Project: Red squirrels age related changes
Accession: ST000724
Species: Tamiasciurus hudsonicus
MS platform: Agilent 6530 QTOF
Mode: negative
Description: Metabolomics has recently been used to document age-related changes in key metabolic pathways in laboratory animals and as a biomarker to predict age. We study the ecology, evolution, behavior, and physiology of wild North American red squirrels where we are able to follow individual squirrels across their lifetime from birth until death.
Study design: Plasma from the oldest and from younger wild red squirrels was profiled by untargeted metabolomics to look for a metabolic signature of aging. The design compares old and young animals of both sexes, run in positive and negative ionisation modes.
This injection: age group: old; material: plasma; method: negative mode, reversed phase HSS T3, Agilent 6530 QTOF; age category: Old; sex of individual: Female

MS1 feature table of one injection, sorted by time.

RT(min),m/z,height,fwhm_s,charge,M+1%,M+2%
6.84,283.084,3.1e3,6,1,16,-
6.86,273.092,1.4e3,5,-,-,-
6.86,131.071,2.5e3,6,-,-,-
6.86,102.956,1.7e3,173,-,-,-
6.89,273.130,1.3e3,5,-,-,-
6.91,145.062,1.4e3,5,-,-,-
6.92,271.165,2.2e3,5,-,-,-
6.99,172.097,3.2e3,5,-,-,-
7.05,163.040,4.0e3,5,1,10,-
7.08,207.017,4.2e3,6,-,-,-
7.08,242.942,1.3e3,27,-,-,-
7.09,207.014,4.9e3,12,-,-,-
7.10,192.067,2.4e3,6,-,-,-
7.11,167.034,1.3e3,6,-,-,-
7.17,413.174,1.7e3,4,-,-,-
7.18,199.008,4.3e3,16,-,-,-
7.20,143.071,1.4e3,8,-,-,-
7.21,233.042,1.6e3,6,-,-,-
7.26,207.046,1.9e3,11,-,-,-
7.43,203.092,1.3e3,6,-,-,-
7.44,207.050,1.3e3,24,-,-,-
7.49,134.865,2.1e3,273,-,-,-
7.55,435.104,1.4e3,4,-,-,-
7.56,413.122,5.8e3,5,1,24,-
7.56,403.093,2.6e3,4,-,-,-
7.56,204.066,5.5e3,6,-,-,-
7.56,205.067,1.5e3,5,-,-,-
7.62,208.060,3.1e3,5,1,19,-
7.63,208.062,3.2e3,6,-,-,-
7.64,233.022,1.3e3,7,-,-,-
7.65,222.991,2.0e3,6,-,-,-
7.65,250.010,1.4e3,6,-,-,-
7.66,245.093,1.8e3,6,-,-,-
7.70,174.956,6.2e3,188,1,6,-
7.74,421.137,3.9e3,4,1,24,-
7.74,375.132,2.4e3,5,1,24,34
7.74,411.108,2.1e3,4,1,20,-
7.81,144.045,2.7e3,5,-,-,-
7.81,181.017,1.3e3,6,-,-,-
7.82,180.973,1.9e3,187,-,-,-
7.86,469.115,4.5e3,5,1,29,-
7.87,186.113,3.8e3,4,-,-,-
7.87,264.041,1.2e3,5,-,-,-
7.88,274.070,2.1e3,5,-,-,-
7.90,143.071,1.8e3,7,-,-,-
7.91,172.098,1.5e3,5,-,-,-
7.91,215.092,1.2e3,5,-,-,-
7.92,242.944,1.4e3,54,-,-,-
7.94,205.839,2.9e3,126,-,-,-
7.94,224.056,1.8e3,9,-,-,-
7.95,336.110,1.4e3,4,-,-,-
7.97,498.257,3.3e3,5,1,30,-
7.97,207.836,2.6e3,166,-,-,-
8.02,967.004,1.3e3,74,-,-,-
8.03,255.822,2.7e3,184,-,-,-
8.05,515.753,1.6e3,5,2,57,-
8.06,257.819,2.9e3,124,-,-,-
8.07,377.136,5.1e3,5,1,20,-
8.08,196.025,2.5e3,6,-,-,-
8.10,178.977,2.3e3,243,-,-,-
8.17,286.076,1.7e3,6,-,-,-
8.30,164.928,1.8e3,160,-,-,-
8.33,225.087,1.3e3,6,-,-,-
8.37,184.097,2.6e3,5,-,-,-
8.39,202.108,1.3e3,10,-,-,-
8.40,575.198,3.2e3,5,1,36,-
8.41,183.004,3.4e3,6,1,13,-
8.43,426.189,2.2e3,5,1,28,-
8.46,195.063,4.1e3,5,1,15,-
8.52,219.122,1.3e3,5,-,-,-
8.54,242.943,1.2e3,21,-,-,-
8.56,608.785,1.6e3,4,-,-,-
8.57,207.930,1.3e3,5,-,-,-
8.58,174.056,1.7e3,4,-,-,-
8.59,456.201,2.1e3,6,-,-,-
8.59,488.226,2.1e3,5,1,24,-
8.61,405.091,4.3e3,4,1,25,-
8.61,481.110,3.7e3,3,1,30,-
8.61,517.207,1.5e3,4,-,-,-
8.63,819.143,4.5e3,7,-,-,-
8.63,506.979,3.9e3,7,-,-,-
8.63,441.123,1.5e3,10,-,-,-
8.63,491.064,1.4e3,4,-,-,-
8.64,509.972,5.5e3,7,1,26,-
8.64,508.977,4.0e3,6,-,-,-
8.64,347.305,1.7e3,7,-,-,-
8.64,779.248,1.6e3,7,-,-,-
8.64,729.232,1.5e3,6,-,-,-
8.64,791.200,1.3e3,6,-,-,-
8.64,197.808,1.3e3,3,-,-,-
8.65,783.181,1.5e3,9,-,-,-
8.66,817.145,6.1e3,7,-,-,-
8.66,143.086,5.1e3,6,1,12,-
8.66,283.134,3.1e3,6,-,-,-
8.66,221.133,2.9e3,6,1,20,-
8.66,443.105,2.3e3,7,-,-,-
8.66,445.061,1.6e3,3,1,37,-
8.67,391.140,4.7e3,6,1,30,-
8.67,775.228,3.6e3,7,-,-,-
8.67,521.239,2.9e3,5,1,36,-
8.67,408.130,1.9e3,7,1,26,-
8.67,755.249,1.4e3,5,-,-,-
8.67,383.282,1.3e3,6,-,-,-
8.68,175.097,2.4e3,9,-,-,-
8.69,820.141,2.4e3,7,-,-,-
8.69,195.809,1.4e3,6,-,-,-
8.69,831.231,1.4e3,6,-,-,-
8.70,776.233,1.6e3,7,1,38,-
8.70,491.065,1.3e3,4,-,-,-
8.71,781.215,4.0e3,7,1,42,-
8.71,465.072,1.4e3,9,-,-,-
8.71,471.009,3.3e3,11,-,-,-
8.71,771.218,2.6e3,4,1,40,47
8.71,565.988,1.6e3,6,1,36,64
8.71,479.112,1.4e3,10,-,-,-
8.72,475.093,4.6e3,10,-,-,-
8.72,481.109,4.2e3,6,1,27,-
8.72,471.074,2.6e3,7,1,29,43
8.73,473.006,2.4e3,11,-,-,-
8.75,157.086,2.6e3,7,-,-,-
8.81,311.093,7.6e3,5,1,20,-
8.86,145.086,2.1e3,5,-,-,-
8.87,255.822,2.6e3,18,-,-,-
8.89,217.108,2.1e3,9,-,-,-
8.90,143.071,6.7e3,9,1,10,-
8.90,236.092,2.2e3,5,-,-,-
8.91,236.093,2.4e3,6,-,-,-
8.92,359.127,2.0e3,6,1,19,-
8.93,102.957,1.5e3,18,-,-,-
9.06,159.102,3.8e3,5,-,-,-
9.06,473.093,2.3e3,6,-,-,-
9.06,473.024,2.3e3,4,1,30,68
9.07,405.109,7.9e3,5,1,23,34
9.07,477.109,2.3e3,5,1,27,-
9.07,775.246,1.3e3,3,1,51,-
9.08,483.124,3.3e3,5,1,26,-
9.08,507.992,2.3e3,4,1,31,88
9.08,386.125,2.2e3,5,1,23,-
9.08,393.156,1.4e3,5,-,-,-
9.16,242.944,1.5e3,29,-,-,-
9.21,207.930,1.4e3,34,-,-,-
9.29,179.038,1.8e3,3,-,-,-
9.30,363.181,1.5e3,4,-,-,-
9.32,207.051,1.4e3,123,-,-,-
9.34,207.930,1.3e3,6,-,-,-
9.38,185.082,2.9e3,4,-,-,-
9.40,197.023,1.2e3,34,-,-,-
9.47,349.107,1.5e3,6,-,-,-
9.48,313.128,1.3e3,5,-,-,-
9.51,199.097,1.5e3,7,-,-,-
9.52,229.108,2.3e3,8,-,-,-
9.55,309.077,1.3e3,7,-,-,-
9.56,369.120,1.3e3,4,-,-,-
9.57,345.135,2.3e3,6,1,28,-
9.63,181.050,1.3e3,4,-,-,-
9.67,347.149,1.4e3,5,-,-,-
9.68,265.075,1.3e3,8,-,-,-
9.69,793.860,2.1e3,5,2,93,-
9.71,175.097,2.7e3,6,-,-,-
9.72,116.071,1.5e3,4,-,-,-
9.74,743.336,6.3e3,4,2,71,-
9.79,190.928,1.8e3,139,-,-,-
9.80,229.118,1.5e3,5,-,-,-
9.81,245.150,3.2e3,8,1,17,-
9.82,207.930,1.3e3,32,-,-,-
9.86,217.107,2.9e3,6,-,-,-
9.95,238.073,1.5e3,4,-,-,-
10.07,242.944,1.6e3,71,-,-,-
10.15,562.296,4.3e3,5,1,38,-
10.16,215.869,1.3e3,43,-,-,-
10.20,257.100,1.3e3,6,-,-,-
10.22,159.102,1.4e3,5,-,-,-
10.23,219.846,1.5e3,90,-,-,-
10.25,187.097,2.8e3,6,-,-,-
10.27,143.107,2.6e3,5,-,-,-
10.27,306.138,1.5e3,6,-,-,-
10.32,213.074,1.5e3,6,-,-,-
10.41,185.082,1.5e3,6,-,-,-
10.47,207.931,1.4e3,35,-,-,-
10.56,261.133,1.7e3,5,-,-,-
10.57,530.737,1.9e3,3,2,49,-
10.58,238.072,3.0e3,5,-,-,-
10.59,188.071,1.7e3,4,-,-,-
10.63,221.946,1.4e3,52,-,-,-
10.65,203.129,2.7e3,5,-,-,-
10.65,265.851,1.2e3,42,-,-,-
10.67,179.037,3.5e3,5,-,-,-
10.71,473.147,1.4e3,5,1,29,-
10.76,187.098,1.7e3,6,-,-,-
10.77,186.056,1.9e3,5,-,-,-
10.78,242.948,1.4e3,4,-,-,-
10.81,207.931,1.6e3,40,-,-,-
10.82,487.305,1.8e3,7,1,34,-
10.85,782.384,3.6e3,4,1,46,12
10.86,359.135,6.6e3,5,1,19,-
10.87,349.106,7.8e3,6,1,20,33
10.87,313.129,3.8e3,5,1,25,-
10.89,363.182,1.6e3,5,-,-,-
10.92,425.146,1.9e3,6,-,-,-
10.93,164.836,1.3e3,20,-,-,-
10.94,397.184,2.9e3,4,1,19,-
10.94,277.067,2.3e3,5,-,-,-
10.95,311.963,2.5e3,5,-,-,-
10.95,125.097,1.9e3,5,-,-,-
10.95,313.959,1.7e3,5,-,-,-
10.96,223.074,2.5e3,4,-,-,-
10.96,245.056,2.2e3,5,-,-,-
10.96,419.166,1.4e3,4,-,-,-
10.97,267.040,1.7e3,5,-,-,-
10.97,271.051,1.7e3,5,-,-,-
11.00,445.206,1.6e3,5,1,28,-
11.09,257.820,2.3e3,6,-,-,-
11.11,231.124,3.2e3,5,-,-,-
11.15,485.168,1.5e3,4,-,-,-
11.15,265.851,1.2e3,20,-,-,-
11.16,178.051,2.6e3,5,-,-,-
11.22,359.173,1.3e3,5,-,-,-
11.23,203.129,7.5e3,6,1,10,-
11.29,502.238,5.6e3,5,1,37,16
11.29,211.097,3.3e3,5,1,14,-
11.33,423.202,2.7e3,6,1,32,-
11.35,413.173,3.1e3,5,1,23,32
11.35,207.930,1.4e3,24,-,-,-
11.36,665.286,4.9e3,4,2,76,-
11.39,439.198,1.6e3,4,-,-,-
11.44,454.202,3.2e3,5,1,24,-
11.47,309.102,2.0e3,12,-,-,-
11.56,485.166,2.0e3,5,1,23,-
11.57,173.118,4.4e3,5,1,15,-
11.58,243.123,6.4e3,5,1,13,-
11.62,445.190,2.2e3,10,-,-,-
11.63,266.102,2.7e3,5,-,-,-
11.64,256.072,1.2e3,5,-,-,-
11.65,427.181,1.8e3,9,-,-,-
11.68,407.207,1.8e3,6,-,-,-
11.68,397.179,1.3e3,4,-,-,-
11.69,345.156,2.2e3,6,-,-,-
11.70,385.169,2.0e3,9,-,-,-
11.74,243.123,3.8e3,6,1,18,-
11.74,207.932,1.3e3,3,-,-,-
11.77,829.806,3.5e3,17,2,67,-
11.77,509.239,1.4e3,4,1,47,-
11.78,178.051,2.1e3,5,-,-,-
11.80,829.305,4.3e3,15,-,-,-
11.80,219.847,1.6e3,56,-,-,-
11.83,207.931,1.3e3,19,-,-,-
11.86,265.851,1.4e3,64,-,-,-
11.87,211.097,1.7e3,4,-,-,-
11.89,445.191,3.3e3,9,1,31,-
11.89,225.113,1.8e3,8,-,-,-
11.91,271.119,1.7e3,6,-,-,-
11.92,261.090,2.1e3,7,1,22,-
11.92,217.060,1.6e3,5,-,-,-
11.93,227.093,3.5e3,3,-,-,-
11.95,229.109,1.7e3,5,-,-,-
11.98,228.159,2.0e3,4,-,-,-
11.98,207.053,1.3e3,5,-,-,-
12.01,427.181,1.5e3,10,-,-,-
12.05,279.067,3.5e3,7,1,20,-
12.05,243.123,1.3e3,6,-,-,-
12.05,235.923,1.3e3,6,-,-,-
12.06,221.844,1.3e3,86,-,-,-
12.11,347.151,4.7e3,5,1,24,-
12.13,441.212,1.5e3,7,-,-,-
12.26,157.087,6.3e3,9,1,14,-
12.26,242.945,1.6e3,49,-,-,-
12.28,527.249,1.8e3,6,1,44,-
12.28,427.163,2.8e3,5,-,-,-
12.30,259.816,1.4e3,89,-,-,-
12.31,225.111,3.1e3,7,-,-,-
12.33,169.086,1.8e3,8,-,-,-
12.38,130.950,1.3e3,12,-,-,-
12.43,341.125,2.1e3,4,-,-,-
12.44,213.113,4.1e3,6,-,-,-
12.44,214.143,3.3e3,5,-,-,-
12.47,171.102,3.5e3,5,1,14,-
12.47,257.819,3.4e3,161,-,-,-
12.48,239.092,1.6e3,8,-,-,-
12.48,445.192,1.3e3,11,-,-,-
12.52,134.867,1.8e3,35,-,-,-
12.52,242.945,1.5e3,11,-,-,-
12.55,265.852,1.7e3,65,-,-,-
12.56,241.108,2.3e3,6,-,-,-
12.58,211.062,1.5e3,5,-,-,-
12.60,140.986,3.4e3,586,-,-,-
12.61,427.162,1.8e3,6,-,-,-
12.61,345.157,1.8e3,6,-,-,-
12.63,130.950,1.4e3,14,-,-,-
12.63,171.102,5.5e3,5,1,9,-
12.63,243.123,1.8e3,6,-,-,-
12.69,429.196,1.8e3,9,-,-,-
12.71,541.266,2.0e3,6,1,38,-
12.78,373.152,1.8e3,5,1,20,-
12.80,507.223,1.4e3,5,1,37,-
12.83,259.816,1.4e3,72,-,-,-
12.88,217.865,1.3e3,45,-,-,-
12.93,225.071,1.3e3,2,-,-,-
12.94,157.087,6.0e3,5,1,14,-
12.97,171.102,1.7e3,11,-,-,-
12.98,385.170,3.5e3,11,1,22,14
12.99,134.866,2.0e3,33,-,-,-
12.99,179.063,1.2e3,5,-,-,-
13.00,173.118,5.4e3,5,1,15,-
13.02,236.096,3.3e3,14,-,-,-
13.03,227.128,1.5e3,7,-,-,-
13.03,269.839,1.3e3,20,-,-,-
13.04,130.951,1.5e3,29,-,-,-
13.06,267.849,1.2e3,10,-,-,-
13.08,413.173,1.3e3,4,-,-,-
13.09,423.203,1.7e3,5,1,25,-
13.09,209.834,1.6e3,155,-,-,-
13.12,441.163,1.7e3,10,-,-,-
13.13,303.137,1.5e3,16,-,-,-
13.13,313.165,2.5e3,13,-,-,-
13.15,331.156,2.1e3,5,1,26,-
13.18,164.071,1.3e3,5,-,-,-
13.18,335.162,1.3e3,14,-,-,-
13.18,385.186,2.0e3,5,-,-,-
13.18,223.096,1.8e3,5,-,-,-
13.19,220.101,2.6e3,15,-,-,-
13.20,537.234,7.5e3,5,1,28,9
13.22,219.847,1.8e3,105,-,-,-
13.23,130.950,1.4e3,4,-,-,-
13.24,190.928,2.0e3,130,-,-,-
13.28,200.129,1.7e3,6,-,-,-
13.28,227.089,1.4e3,3,-,-,-
13.33,317.117,1.8e3,7,-,-,-
13.33,213.113,5.2e3,5,1,12,-
13.40,134.870,1.5e3,6,-,-,-
13.41,229.108,5.0e3,5,1,10,-
13.41,297.099,2.0e3,5,-,-,-
13.42,185.118,2.8e3,6,-,-,-
13.44,227.128,1.4e3,9,-,-,-
13.45,207.930,1.6e3,101,-,-,-
13.47,188.951,1.3e3,11,-,-,-
13.48,171.102,1.7e3,6,-,-,-
13.48,127.113,1.7e3,5,-,-,-
13.52,223.103,1.9e3,4,-,-,-
13.53,134.867,1.8e3,9,-,-,-
13.55,409.134,1.4e3,29,-,-,-
13.57,411.239,7.7e3,5,1,26,-
13.57,401.210,5.9e3,6,1,24,42
13.58,530.278,1.2e3,7,1,35,-
13.60,422.182,1.7e3,5,-,-,-
13.66,213.113,2.8e3,5,-,-,-
13.66,241.106,1.8e3,5,-,-,-
13.66,237.076,1.6e3,6,-,-,-
13.66,471.222,1.3e3,7,1,46,-
13.66,257.139,1.3e3,15,-,-,-
13.68,171.102,6.8e3,6,1,13,-
13.68,127.113,5.8e3,5,1,10,-
13.68,239.092,2.4e3,5,-,-,-
13.69,199.134,5.7e3,4,-,-,-
13.69,359.173,1.7e3,5,-,-,-
13.71,425.182,2.1e3,6,1,24,44
13.72,311.900,2.1e3,8,-,-,-
13.72,149.060,1.9e3,5,1,14,-
13.72,279.018,1.5e3,5,-,-,-
13.73,217.048,1.9e3,5,-,-,-
13.73,253.105,1.4e3,5,-,-,-
13.75,309.902,2.0e3,8,-,-,-
13.76,197.118,2.6e3,5,-,-,-
13.77,187.133,1.7e3,5,-,-,-
13.85,236.078,2.3e3,18,-,-,-
13.86,375.182,2.6e3,10,1,27,-
13.86,134.866,1.8e3,11,-,-,-
13.88,443.225,1.7e3,9,1,31,24
13.88,223.133,1.7e3,12,-,-,-
13.88,213.114,1.7e3,6,-,-,-
13.88,303.144,1.6e3,5,-,-,-
13.88,365.196,1.3e3,9,1,33,-
13.89,377.195,1.3e3,6,1,24,-
13.98,269.839,1.3e3,35,-,-,-
14.01,134.866,1.9e3,11,-,-,-
14.02,381.227,1.3e3,3,-,-,-
14.03,331.190,2.5e3,5,-,-,-
14.03,475.195,1.8e3,5,-,-,-
14.03,208.061,1.4e3,8,-,-,-
14.03,486.067,1.3e3,5,-,-,-
14.04,424.198,5.1e3,7,1,27,-
14.04,242.948,1.3e3,4,-,-,-
14.04,265.144,1.3e3,10,-,-,-
14.05,493.155,1.9e3,6,1,42,-
14.06,199.133,1.5e3,6,-,-,-
14.08,229.144,1.5e3,6,-,-,-
14.10,667.332,1.8e3,9,1,50,18
14.13,493.245,3.4e3,5,-,-,-
14.14,221.843,1.3e3,65,-,-,-
14.15,157.087,1.7e3,5,-,-,-
14.15,217.865,1.5e3,51,-,-,-
14.15,225.112,1.5e3,7,-,-,-
14.17,239.128,2.5e3,5,1,16,-
14.17,197.118,2.3e3,6,1,18,-
14.17,562.294,1.4e3,10,1,46,-
14.22,134.867,1.7e3,29,-,-,-
14.23,242.945,1.8e3,116,-,-,-
14.25,265.852,1.4e3,26,-,-,-
14.29,359.172,3.2e3,8,-,-,-
14.32,199.134,1.3e3,5,-,-,-
14.34,213.113,3.5e3,5,1,17,-
